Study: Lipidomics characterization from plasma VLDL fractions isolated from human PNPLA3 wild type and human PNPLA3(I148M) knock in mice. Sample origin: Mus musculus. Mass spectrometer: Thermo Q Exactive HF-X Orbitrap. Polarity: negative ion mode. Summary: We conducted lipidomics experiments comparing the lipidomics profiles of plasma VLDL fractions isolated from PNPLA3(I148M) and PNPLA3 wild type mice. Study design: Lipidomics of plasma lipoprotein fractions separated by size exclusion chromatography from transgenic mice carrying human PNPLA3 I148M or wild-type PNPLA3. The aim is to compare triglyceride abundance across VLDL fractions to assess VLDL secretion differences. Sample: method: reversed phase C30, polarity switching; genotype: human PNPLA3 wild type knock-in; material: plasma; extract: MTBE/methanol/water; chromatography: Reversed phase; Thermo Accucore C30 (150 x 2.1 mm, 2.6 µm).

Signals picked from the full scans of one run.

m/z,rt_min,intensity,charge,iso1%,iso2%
814.6023,22.55,1.9e5,-,-,-
719.7302,22.55,1.1e5,-,-,-
725.6930,22.55,1.1e5,-,-,-
556.8711,22.55,9.6e4,-,-,-
544.9673,22.55,7.5e4,-,-,-
227.0928,22.55,6.6e4,-,-,-
387.1145,22.55,5.8e4,-,-,-
669.6298,22.56,1.5e5,-,-,-
534.8672,22.56,6.1e4,-,-,-
682.6436,22.58,1.5e5,-,-,-
262.9898,22.58,8.6e4,-,-,-
947.9378,22.58,6.6e4,-,-,-
697.6604,22.59,1.5e5,-,-,-
249.1497,22.59,1.4e5,-,-,-
501.4408,22.59,9.3e4,-,-,-
385.1344,22.59,8.1e4,-,-,-
920.9109,22.59,7.3e4,-,-,-
836.8156,22.61,1.7e5,-,-,-
492.8562,22.61,1.4e5,-,-,-
654.6118,22.61,1.2e5,-,-,-
358.0867,22.61,1.1e5,-,-,-
738.7061,22.61,8.5e4,-,-,-
215.1283,22.61,7.8e4,-,-,-
733.7450,22.61,7.5e4,-,-,-
250.9807,22.64,1.2e5,-,-,-
262.0752,22.64,9.9e4,-,-,-
249.2191,22.65,9.4e4,-,-,-
466.9446,22.65,9.4e4,-,-,-
572.8885,22.67,1.1e5,-,-,-
231.0488,22.67,7.5e4,-,-,-
208.0728,22.67,7.0e4,-,-,-
780.7530,22.68,2.0e5,-,-,-
765.7340,22.68,1.3e5,-,-,-
588.8354,22.68,1.2e5,-,-,-
200.9193,22.68,8.4e4,-,-,-
892.8791,22.70,1.2e5,-,-,-
626.5804,22.71,1.6e5,-,-,-
202.9178,22.71,7.5e4,-,-,-
242.1764,22.73,2.2e5,-,-,-
919.9062,22.73,1.3e5,-,-,-
852.9651,22.74,1.4e5,-,-,-
400.1092,22.74,1.4e5,-,-,-
719.5883,22.74,1.3e5,-,-,-
497.4401,22.74,1.2e5,-,-,-
303.1319,22.74,1.2e5,-,-,-
708.6971,22.74,1.2e5,-,-,-
1011.8716,22.74,1.1e5,-,-,-
403.1589,22.74,7.2e4,-,-,-
357.1531,22.76,2.2e5,-,-,-
535.9358,22.76,2.1e5,-,-,-
705.7144,22.76,2.0e5,-,-,-
482.4669,22.76,2.0e5,-,-,-
636.6392,22.76,1.9e5,-,-,-
311.1692,22.76,1.8e5,-,-,-
713.6212,22.76,1.8e5,-,-,-
384.0838,22.76,1.8e5,-,-,-
246.9775,22.76,1.6e5,-,-,-
365.1354,22.76,1.4e5,-,-,-
343.9261,22.76,1.3e5,-,-,-
524.5133,22.76,1.3e5,-,-,-
208.0494,22.76,1.3e5,-,-,-
286.1162,22.76,1.2e5,-,-,-
819.8193,22.76,1.2e5,-,-,-
264.0952,22.76,1.2e5,-,-,-
497.4592,22.76,1.2e5,-,-,-
225.8970,22.76,1.1e5,-,-,-
304.1266,22.76,1.1e5,-,-,-
247.9797,22.76,1.1e5,-,-,-
727.6005,22.76,1.1e5,-,-,-
831.8565,22.76,9.7e4,-,-,-
566.5612,22.76,9.1e4,-,-,-
538.9605,22.76,8.4e4,-,-,-
317.9659,22.76,7.9e4,-,-,-
213.0555,22.76,7.8e4,-,-,-
567.5371,22.77,2.1e5,1,46,-
224.9673,22.77,2.0e5,-,-,-
421.9427,22.77,2.0e5,-,-,-
455.1518,22.77,1.8e5,-,-,-
332.9225,22.77,1.7e5,-,-,-
273.1207,22.77,1.5e5,-,-,-
267.0104,22.77,1.4e5,-,-,-
303.9142,22.77,1.3e5,-,-,-
341.1083,22.77,1.2e5,-,-,-
212.9109,22.77,1.2e5,-,-,-
469.4271,22.77,1.2e5,-,-,-
710.6500,22.77,1.1e5,-,-,-
356.1199,22.77,8.8e4,-,-,-
552.5454,22.77,8.7e4,-,-,-
342.0536,22.77,8.5e4,-,-,-
744.5990,22.77,8.5e4,-,-,-
402.9851,22.79,2.2e5,-,-,-
791.7873,22.79,2.1e5,1,52,-
314.1089,22.79,1.9e5,-,-,-
331.1131,22.79,1.9e5,-,-,-
693.6784,22.79,1.9e5,-,-,-
218.0781,22.79,1.8e5,-,-,-
301.0770,22.79,1.7e5,-,-,-
747.7620,22.79,1.7e5,-,-,-
253.0890,22.79,1.7e5,-,-,-
386.1301,22.79,1.7e5,-,-,-
733.7459,22.79,1.7e5,-,-,-
278.1110,22.79,1.5e5,-,-,-
444.8919,22.79,1.5e5,-,-,-
817.8394,22.79,1.4e5,-,-,-
665.6485,22.79,1.4e5,-,-,-
789.8082,22.79,1.3e5,-,-,-
300.1319,22.79,1.3e5,-,-,-
721.7093,22.79,1.2e5,-,-,-
293.1028,22.79,1.2e5,-,-,-
294.0976,22.79,1.2e5,-,-,-
385.1347,22.79,1.1e5,-,-,-
399.1503,22.79,1.1e5,-,-,-
246.1211,22.79,1.0e5,-,-,-
323.9094,22.79,1.0e5,-,-,-
326.0226,22.79,9.6e4,-,-,-
387.1645,22.79,9.3e4,-,-,-
336.1088,22.79,8.8e4,-,-,-
467.9482,22.80,2.2e5,2,78,-
397.3691,22.80,2.2e5,-,-,-
428.1017,22.80,2.2e5,-,-,-
313.0466,22.80,1.9e5,-,-,-
511.4740,22.80,1.9e5,-,-,-
401.9259,22.80,1.8e5,-,-,-
446.9065,22.80,1.8e5,-,-,-
327.0928,22.80,1.7e5,-,-,-
468.8976,22.80,1.6e5,-,-,-
578.8699,22.80,1.6e5,-,-,-
470.9728,22.80,1.5e5,-,-,-
489.9303,22.80,1.5e5,-,-,-
637.6166,22.80,1.4e5,-,-,-
454.4355,22.80,1.4e5,-,-,-
296.8905,22.80,1.3e5,-,-,-
803.8238,22.80,1.2e5,-,-,-
244.1067,22.80,1.1e5,-,-,-
421.1090,22.80,1.1e5,-,-,-
240.9285,22.80,1.1e5,-,-,-
435.8946,22.80,1.0e5,-,-,-
706.7174,22.80,1.0e5,-,-,-
427.1564,22.80,9.9e4,-,-,-
249.1197,22.80,9.6e4,-,-,-
514.8942,22.80,9.0e4,-,-,-
383.1188,22.80,8.8e4,-,-,-
457.1669,22.80,7.9e4,-,-,-
292.0904,22.81,2.1e5,-,-,-
321.9442,22.81,1.7e5,-,-,-
553.5225,22.81,1.2e5,-,-,-
384.9490,22.81,1.2e5,-,-,-
525.4905,22.81,1.2e5,-,-,-
596.5720,22.81,1.1e5,-,-,-
540.5089,22.81,1.1e5,-,-,-
329.1585,22.81,1.1e5,-,-,-
202.9288,22.81,9.7e4,-,-,-
373.0983,22.81,8.8e4,-,-,-
208.0725,22.81,8.0e4,-,-,-
656.8867,22.83,2.0e5,-,-,-
469.9143,22.83,1.2e5,-,-,-
761.7769,22.83,1.1e5,-,-,-
201.1130,22.83,1.1e5,-,-,-
341.1584,22.83,1.0e5,-,-,-
372.1264,22.83,1.0e5,-,-,-
439.8892,22.83,9.7e4,-,-,-
277.0715,22.83,9.3e4,-,-,-
393.1305,22.83,9.2e4,-,-,-
743.5963,22.84,1.7e5,-,-,-
763.7562,22.84,1.6e5,-,-,-
202.9178,22.84,1.1e5,-,-,-
371.1689,22.84,9.6e4,-,-,-
262.9897,22.86,1.4e5,-,-,-
229.0375,22.86,1.2e5,-,-,-
588.8356,22.87,1.1e5,-,-,-
224.9698,22.89,1.5e5,-,-,-
237.0879,22.89,8.8e4,-,-,-
375.1644,22.89,8.6e4,-,-,-
227.1151,22.89,7.8e4,-,-,-
248.9365,22.90,1.2e5,-,-,-
250.1600,22.90,8.3e4,-,-,-
247.0941,22.93,1.0e5,-,-,-
578.8700,22.93,9.8e4,-,-,-
239.1293,22.93,8.2e4,-,-,-
460.8919,22.93,7.4e4,-,-,-
505.9033,22.93,5.9e4,-,-,-
257.1256,22.95,1.2e5,-,-,-
315.1035,22.95,1.0e5,-,-,-
814.6020,22.96,1.7e5,-,-,-
501.4410,22.96,8.0e4,-,-,-
443.3735,22.96,7.7e4,-,-,-
471.4047,22.98,2.2e5,-,-,-
780.7527,22.98,2.2e5,-,-,-
466.9449,22.98,1.1e5,-,-,-
200.9190,22.98,9.1e4,-,-,-
255.1098,22.98,9.0e4,-,-,-
276.1038,22.99,1.0e5,-,-,-
212.9107,22.99,9.9e4,-,-,-
536.8853,22.99,8.6e4,-,-,-
522.9116,23.01,8.8e4,-,-,-
458.3926,23.02,1.3e5,-,-,-
229.9375,23.02,1.1e5,-,-,-
301.5257,23.02,9.3e4,-,-,-
258.1215,23.02,8.5e4,-,-,-
621.6202,23.04,1.5e5,-,-,-
737.7027,23.04,1.3e5,-,-,-
315.1425,23.04,9.1e4,-,-,-
421.9424,23.04,8.9e4,-,-,-
208.0725,23.04,7.9e4,-,-,-
399.9602,23.05,1.3e5,-,-,-
472.4077,23.05,1.0e5,2,71,-
548.8831,23.05,9.4e4,-,-,-
232.9317,23.07,1.8e5,-,-,-
472.9363,23.07,1.2e5,-,-,-
262.0752,23.07,1.1e5,-,-,-
854.9618,23.07,9.9e4,-,-,-
201.1130,23.07,9.9e4,-,-,-
253.0892,23.07,7.9e4,-,-,-
510.4974,23.07,7.4e4,-,-,-
249.0092,23.08,1.8e5,-,-,-
286.1161,23.08,9.0e4,-,-,-
753.7229,23.08,8.3e4,-,-,-
494.9709,23.08,7.7e4,-,-,-
224.9688,23.10,1.7e5,-,-,-
262.9896,23.10,1.1e5,-,-,-
333.9384,23.10,8.6e4,-,-,-
536.8643,23.11,2.2e5,-,-,-
375.1639,23.11,9.6e4,-,-,-
244.1068,23.11,9.3e4,-,-,-
482.9578,23.13,2.0e5,-,-,-
315.0821,23.13,1.2e5,-,-,-
262.1238,23.13,1.2e5,-,-,-
542.8558,23.13,1.1e5,-,-,-
586.8380,23.14,1.5e5,-,-,-
709.6748,23.14,1.5e5,-,-,-
892.8784,23.14,1.3e5,-,-,-
269.1401,23.14,1.1e5,-,-,-
584.8414,23.14,1.0e5,-,-,-
494.8529,23.14,8.3e4,-,-,-
652.6335,23.14,8.2e4,-,-,-
626.5802,23.16,1.5e5,-,-,-
697.6605,23.16,1.3e5,-,-,-
290.1106,23.16,6.8e4,-,-,-
243.0602,23.18,1.1e5,-,-,-
200.9190,23.18,8.8e4,-,-,-
248.7313,23.20,1.5e5,-,-,-
429.3572,23.20,1.1e5,-,-,-
791.7877,23.20,1.1e5,-,-,-
231.0484,23.20,8.2e4,-,-,-
682.6433,23.21,1.1e5,-,-,-
247.7949,23.21,9.6e4,-,-,-
213.0992,23.23,1.1e5,-,-,-
467.9483,23.23,9.6e4,-,-,-
472.4076,23.23,9.4e4,-,-,-
466.9453,23.23,9.0e4,-,-,-
225.8971,23.23,8.5e4,-,-,-
426.4045,23.23,7.9e4,-,-,-
212.9105,23.24,1.2e5,-,-,-
579.5728,23.24,1.2e5,-,-,-
300.9762,23.24,9.1e4,-,-,-
737.5823,23.24,7.9e4,-,-,-
334.9976,23.24,6.3e4,-,-,-
294.9516,23.24,5.7e4,-,-,-
358.0868,23.26,1.0e5,-,-,-
341.1582,23.26,6.6e4,-,-,-
607.6049,23.29,1.3e5,-,-,-
654.6118,23.29,1.3e5,-,-,-
838.9486,23.29,1.1e5,-,-,-
763.7566,23.29,1.1e5,-,-,-
204.9703,23.29,8.9e4,-,-,-
486.9524,23.30,9.6e4,-,-,-
402.9842,23.30,8.6e4,-,-,-
315.1425,23.30,7.2e4,-,-,-
426.9853,23.32,1.2e5,-,-,-
506.8721,23.32,1.0e5,-,-,-
920.9084,23.32,9.0e4,-,-,-
248.8302,23.33,1.0e5,-,-,-
456.8980,23.33,1.0e5,-,-,-
584.8415,23.33,1.0e5,-,-,-
262.1237,23.33,9.8e4,-,-,-
594.9641,23.33,9.6e4,-,-,-
221.1544,23.36,1.1e5,-,-,-
714.6244,23.36,8.3e4,-,-,-
641.5983,23.38,1.5e5,-,-,-
697.6599,23.38,1.5e5,-,-,-
793.6301,23.38,1.1e5,-,-,-
429.1357,23.38,7.0e4,-,-,-
919.9060,23.39,1.4e5,-,-,-
262.0750,23.39,1.4e5,-,-,-
249.1498,23.39,1.3e5,-,-,-
725.6929,23.39,1.1e5,-,-,-
278.1111,23.39,9.4e4,-,-,-
310.9313,23.41,1.3e5,-,-,-
466.9448,23.42,1.1e5,-,-,-
510.4975,23.42,9.3e4,-,-,-
793.7640,23.42,7.2e4,-,-,-
814.6023,23.44,2.1e5,-,-,-
579.5732,23.44,1.4e5,-,-,-
497.4399,23.44,1.1e5,-,-,-
201.1131,23.44,9.5e4,-,-,-
237.0874,23.44,8.4e4,-,-,-
201.1493,23.44,8.1e4,-,-,-
236.9299,23.45,1.3e5,-,-,-
383.3535,23.45,1.2e5,-,-,-
202.9288,23.45,1.2e5,-,-,-
572.8876,23.45,1.1e5,-,-,-
248.7311,23.47,1.3e5,-,-,-
250.9809,23.47,1.3e5,-,-,-
378.9186,23.47,1.2e5,-,-,-
556.8713,23.47,1.1e5,-,-,-
277.1445,23.47,9.3e4,-,-,-
215.1282,23.47,8.3e4,-,-,-
484.4460,23.47,7.7e4,-,-,-
286.0270,23.47,6.1e4,-,-,-
553.5026,23.48,1.1e5,-,-,-
247.0940,23.48,8.9e4,-,-,-
208.0726,23.48,7.7e4,-,-,-
798.6074,23.49,1.2e5,-,-,-
733.7457,23.49,9.8e4,-,-,-
230.0415,23.49,9.4e4,-,-,-
262.9896,23.49,9.0e4,-,-,-
680.6656,23.51,6.6e4,-,-,-
486.4235,23.53,1.8e5,-,-,-
490.8588,23.53,1.2e5,-,-,-
709.6752,23.53,1.1e5,-,-,-
384.0838,23.53,1.0e5,-,-,-
394.9763,23.53,9.4e4,-,-,-
737.5819,23.53,8.3e4,-,-,-
400.1090,23.53,8.3e4,-,-,-
501.4419,23.54,1.1e5,-,-,-
725.6928,23.54,1.0e5,-,-,-
362.8759,23.54,6.5e4,-,-,-
472.9112,23.56,8.9e4,-,-,-
494.8534,23.56,8.3e4,-,-,-
534.8672,23.56,7.6e4,-,-,-
524.5135,23.56,6.9e4,-,-,-
399.1503,23.57,1.1e5,-,-,-
766.7360,23.57,7.3e4,-,-,-
227.1153,23.57,7.3e4,-,-,-
470.9127,23.57,7.2e4,-,-,-
239.1295,23.58,1.1e5,-,-,-
485.1620,23.58,9.6e4,-,-,-
427.1064,23.58,8.8e4,-,-,-
225.8971,23.58,7.4e4,-,-,-
249.1498,23.60,1.3e5,-,-,-
439.8891,23.60,1.1e5,-,-,-
276.1040,23.60,9.7e4,-,-,-
947.9386,23.60,8.2e4,-,-,-
224.9699,23.62,1.7e5,-,-,-
682.6439,23.62,1.1e5,-,-,-
213.0992,23.62,1.1e5,-,-,-
367.9071,23.62,1.1e5,-,-,-
265.1478,23.62,1.1e5,-,-,-
588.8357,23.62,1.1e5,-,-,-
201.1130,23.62,1.0e5,-,-,-
494.9711,23.62,9.9e4,-,-,-
300.1314,23.62,6.7e4,-,-,-
468.4511,23.63,1.2e5,-,-,-
267.0106,23.63,9.8e4,-,-,-
421.9428,23.63,7.5e4,-,-,-
342.0535,23.63,7.5e4,-,-,-
294.9524,23.63,6.7e4,-,-,-
386.1299,23.64,1.4e5,-,-,-
262.9895,23.64,9.8e4,-,-,-
578.8697,23.64,8.9e4,-,-,-
246.1211,23.64,7.8e4,-,-,-
702.5883,23.66,1.4e5,-,-,-
677.6831,23.66,1.4e5,-,-,-
315.1035,23.66,1.1e5,-,-,-
250.1603,23.66,9.9e4,-,-,-
258.1214,23.66,8.4e4,-,-,-
250.9809,23.67,1.3e5,-,-,-
426.9853,23.67,1.2e5,-,-,-
331.1129,23.67,1.1e5,-,-,-
529.4723,23.69,1.7e5,-,-,-
264.9344,23.69,1.0e5,-,-,-
341.1585,23.69,8.7e4,-,-,-
738.7057,23.69,8.5e4,-,-,-
457.1672,23.69,8.2e4,-,-,-
247.0941,23.70,1.0e5,-,-,-
301.0765,23.70,8.6e4,-,-,-
303.1318,23.70,6.6e4,-,-,-
248.7312,23.72,1.5e5,-,-,-
623.5997,23.72,1.3e5,-,-,-
492.8562,23.72,1.3e5,-,-,-
691.6986,23.72,1.3e5,-,-,-
444.9735,23.72,1.1e5,-,-,-
246.9776,23.72,1.1e5,-,-,-
248.8266,23.72,1.0e5,-,-,-
286.1162,23.72,1.0e5,-,-,-
594.9641,23.72,9.9e4,-,-,-
737.5819,23.72,8.4e4,-,-,-
227.1151,23.72,8.1e4,-,-,-
506.8726,23.73,1.1e5,-,-,-
243.0604,23.75,1.1e5,-,-,-
344.0911,23.75,1.1e5,-,-,-
243.1173,23.75,1.0e5,-,-,-
213.0991,23.75,1.0e5,-,-,-
262.1240,23.75,9.7e4,-,-,-
508.8680,23.75,7.6e4,-,-,-
269.1400,23.76,1.1e5,-,-,-
663.6673,23.76,9.8e4,-,-,-
714.6246,23.76,7.3e4,-,-,-
763.7555,23.76,7.0e4,-,-,-
371.1686,23.79,1.0e5,-,-,-
